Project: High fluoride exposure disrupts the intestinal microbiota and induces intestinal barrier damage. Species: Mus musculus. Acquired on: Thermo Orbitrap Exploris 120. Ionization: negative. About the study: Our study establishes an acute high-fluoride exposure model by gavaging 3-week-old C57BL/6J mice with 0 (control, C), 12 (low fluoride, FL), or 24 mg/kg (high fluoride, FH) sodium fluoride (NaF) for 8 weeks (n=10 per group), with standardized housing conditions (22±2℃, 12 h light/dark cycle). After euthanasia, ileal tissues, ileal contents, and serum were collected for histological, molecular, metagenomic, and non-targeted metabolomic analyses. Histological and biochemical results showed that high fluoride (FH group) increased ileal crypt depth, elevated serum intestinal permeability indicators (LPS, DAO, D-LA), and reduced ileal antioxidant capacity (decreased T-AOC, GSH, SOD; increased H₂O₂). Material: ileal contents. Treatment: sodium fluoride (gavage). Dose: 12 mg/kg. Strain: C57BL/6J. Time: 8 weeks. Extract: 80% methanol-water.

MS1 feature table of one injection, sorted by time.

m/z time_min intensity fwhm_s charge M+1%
615.8997 0.53 4.0e5 2 - -
434.8656 0.53 3.5e5 3 - -
730.8785 0.53 3.4e5 2 1 72
516.8961 0.53 2.3e6 2 1 43
472.9237 0.53 1.3e6 2 - -
312.9024 0.53 1.1e6 3 1 17
426.8823 0.53 6.4e5 2 1 28
532.8707 0.53 6.0e5 3 1 43
316.8976 0.53 5.6e5 3 1 20
602.8812 0.53 3.9e5 2 - -
604.8797 0.53 3.3e5 2 1 48
264.9267 0.54 1.5e6 3 - -
130.9833 0.54 1.4e6 3 - -
289.9485 0.54 1.1e6 3 1 26
244.9634 0.54 9.0e5 3 1 25
278.9066 0.54 3.5e5 3 1 27
373.0579 0.54 2.7e6 1 1 35
487.0383 0.54 2.0e6 1 1 48
601.0183 0.54 1.0e6 1 - -
503.0158 0.54 7.9e5 1 1 39
616.9958 0.54 4.4e5 1 - -
175.9683 0.54 4.2e5 3 1 16
146.9608 0.54 3.9e5 2 - -
307.1504 0.55 1.6e6 2 1 9
222.0369 0.55 9.8e5 1 - -
470.9032 0.55 9.8e5 1 - -
268.0419 0.55 9.4e5 1 - -
382.0219 0.55 7.3e5 1 - -
455.9269 0.55 6.3e5 1 - -
456.9238 0.55 6.3e5 2 - -
275.0553 0.55 4.9e5 1 - -
327.0652 0.55 2.1e6 1 - -
356.9228 0.55 1.5e6 1 - -
424.9097 0.55 1.2e6 1 - -
287.0841 0.55 9.6e5 1 - -
290.0233 0.55 5.0e5 1 - -
591.9022 0.55 3.7e5 1 - -
291.0277 0.55 3.3e5 2 - -
476.9202 0.56 2.5e6 1 1 32
463.0398 0.56 2.2e6 1 1 25
544.9075 0.56 2.1e6 1 - -
242.9431 0.56 1.9e6 2 - -
395.0523 0.56 1.8e6 1 1 25
612.8947 0.56 1.5e6 1 - -
336.0290 0.56 1.1e6 1 - -
355.0710 0.56 9.2e5 1 1 25
560.8843 0.56 8.5e5 1 - -
423.0585 0.56 8.5e5 1 - -
492.8970 0.56 8.4e5 1 - -
491.0461 0.56 7.6e5 1 - -
404.0166 0.56 6.7e5 1 - -
479.0159 0.56 4.6e5 1 - -
375.1376 0.56 4.6e5 3 - -
378.9154 0.56 2.5e6 2 - -
446.9031 0.56 1.9e6 2 - -
531.0275 0.56 1.7e6 1 1 30
310.9301 0.56 1.7e6 2 - -
599.0150 0.56 1.5e6 1 1 32
288.1193 0.56 1.5e6 2 - -
667.0018 0.56 1.1e6 2 - -
734.9885 0.56 1.1e6 1 - -
680.8825 0.56 8.9e5 1 - -
472.0041 0.56 8.8e5 1 - -
281.0724 0.56 8.4e5 2 - -
628.8716 0.56 6.3e5 1 - -
539.9914 0.56 6.2e5 1 - -
559.0331 0.56 5.7e5 1 - -
748.8696 0.56 5.4e5 1 - -
675.9654 0.56 5.0e5 1 - -
326.9024 0.56 4.9e5 2 - -
696.8577 0.56 4.7e5 1 - -
547.0034 0.56 4.6e5 1 - -
614.9906 0.56 4.6e5 1 - -
607.9786 0.56 4.5e5 2 - -
695.0082 0.56 4.3e5 1 - -
682.9778 0.56 4.1e5 1 - -
443.1255 0.56 3.6e5 3 - -
238.9312 0.56 3.6e5 2 - -
764.8435 0.56 3.3e5 2 - -
702.8764 0.57 2.6e6 2 1 24
514.8903 0.57 2.0e6 2 - -
770.8638 0.57 1.6e6 2 1 26
802.9754 0.57 8.6e5 1 - -
838.8506 0.57 8.6e5 2 - -
306.9183 0.57 5.4e5 2 - -
818.9503 0.57 5.2e5 1 - -
598.8528 0.57 5.1e5 2 - -
666.8395 0.57 5.1e5 2 - -
374.9054 0.57 5.0e5 3 - -
462.8771 0.57 4.7e5 3 - -
442.8930 0.57 3.9e5 3 - -
756.9837 0.57 2.1e6 2 1 21
485.0342 0.57 2.1e6 2 - -
582.8774 0.57 2.0e6 2 - -
553.0215 0.57 1.9e6 2 1 19
650.8643 0.57 1.7e6 2 1 21
417.0467 0.57 1.6e6 3 - -
718.8520 0.57 1.4e6 2 - -
349.0593 0.57 1.4e6 3 - -
394.8896 0.57 1.0e6 3 - -
713.8740 0.57 7.7e5 1 - -
854.8257 0.57 7.2e5 2 - -
781.8613 0.57 6.0e5 1 - -
729.8491 0.57 5.9e5 1 - -
501.0080 0.57 5.8e5 2 - -
815.8536 0.57 5.6e5 2 - -
530.8652 0.57 5.3e5 2 - -
402.8836 0.57 5.2e5 2 - -
510.8811 0.57 4.5e5 1 - -
771.9069 0.57 4.4e5 1 - -
645.8868 0.57 4.3e5 1 - -
584.8752 0.57 3.8e5 2 - -
805.9012 0.57 3.7e5 2 - -
621.0087 0.57 2.3e6 2 1 16
688.9961 0.57 2.3e6 2 1 16
824.9697 0.57 1.5e6 2 - -
892.9575 0.57 1.2e6 2 - -
721.8610 0.57 1.2e6 1 - -
840.9449 0.57 1.1e6 2 - -
786.8383 0.57 1.0e6 2 - -
636.9823 0.57 9.6e5 2 - -
918.8840 0.57 9.4e5 2 - -
687.8673 0.57 9.2e5 2 - -
213.0852 0.57 8.9e5 3 - -
996.8187 0.57 8.6e5 1 - -
755.8545 0.57 8.1e5 1 - -
789.8475 0.57 7.5e5 2 1 46
714.9204 0.57 7.5e5 1 - -
797.8366 0.57 7.3e5 1 - -
774.9202 0.57 6.9e5 2 - -
850.8944 0.57 6.8e5 2 - -
960.9458 0.57 6.6e5 2 - -
823.8412 0.57 6.4e5 1 - -
857.8344 0.57 6.4e5 1 - -
679.8809 0.57 6.3e5 2 - -
842.9067 0.57 6.0e5 1 - -
925.8217 0.57 5.7e5 1 - -
779.4019 0.57 5.7e5 2 - -
706.9334 0.57 5.5e5 2 - -
891.8286 0.57 4.9e5 1 - -
865.8242 0.57 4.9e5 1 - -
653.8733 0.57 4.8e5 1 - -
898.8942 0.57 4.0e5 1 - -
849.8506 0.57 3.8e5 1 - -
756.3548 0.57 3.6e5 1 - -
802.8127 0.57 3.5e5 2 - -
493.9984 0.58 3.0e6 2 1 12
426.0109 0.58 2.9e6 3 1 12
690.8770 0.58 2.5e6 2 - -
561.9859 0.58 2.5e6 2 1 18
928.8323 0.58 2.2e6 2 1 18
868.8318 0.58 2.0e6 1 - -
717.0019 0.58 2.0e6 2 1 20
697.9599 0.58 1.9e6 2 - -
834.8381 0.58 1.7e6 2 - -
622.8899 0.58 1.7e6 2 - -
758.8644 0.58 1.7e6 2 - -
765.9468 0.58 1.4e6 2 - -
826.8519 0.58 1.3e6 2 - -
784.9893 0.58 1.3e6 2 - -
970.8138 0.58 1.2e6 1 - -
714.8385 0.58 1.1e6 1 - -
704.9698 0.58 1.1e6 2 - -
910.8128 0.58 9.6e5 1 - -
782.9058 0.58 9.3e5 2 - -
816.8974 0.58 9.0e5 1 - -
894.8390 0.58 8.9e5 1 - -
796.9108 0.58 7.7e5 1 - -
767.3525 0.58 7.6e5 1 2 97
665.3725 0.58 7.5e5 1 2 75
719.4014 0.58 7.4e5 1 - -
908.9323 0.58 7.4e5 2 - -
657.3851 0.58 7.4e5 2 - -
920.9651 0.58 7.2e5 2 - -
72.9877 0.58 6.8e5 1 - -
824.8865 0.58 6.8e5 1 - -
790.8944 0.58 6.5e5 1 - -
831.8285 0.58 6.5e5 1 - -
747.8675 0.58 6.4e5 2 - -
568.9955 0.58 6.4e5 2 - -
788.9272 0.58 6.4e5 1 - -
745.4074 0.58 6.3e5 2 - -
884.8869 0.58 6.3e5 1 - -
856.9156 0.58 6.2e5 1 - -
858.8819 0.58 6.2e5 1 - -
725.3726 0.58 5.9e5 1 - -
821.3822 0.58 5.7e5 1 2 56
763.8423 0.58 5.7e5 2 - -
741.3469 0.58 5.7e5 1 - -
691.3792 0.58 5.7e5 1 - -
813.3939 0.58 5.5e5 1 2 88
748.9134 0.58 5.5e5 2 - -
889.3698 0.58 5.4e5 1 2 60
917.8961 0.58 5.2e5 2 - -
847.3878 0.58 5.1e5 1 2 89
855.3758 0.58 5.0e5 1 - -
986.8734 0.58 5.0e5 1 - -
952.8772 0.58 4.9e5 1 - -
80.5419 0.58 4.7e5 2 - -
695.8543 0.58 4.7e5 1 - -
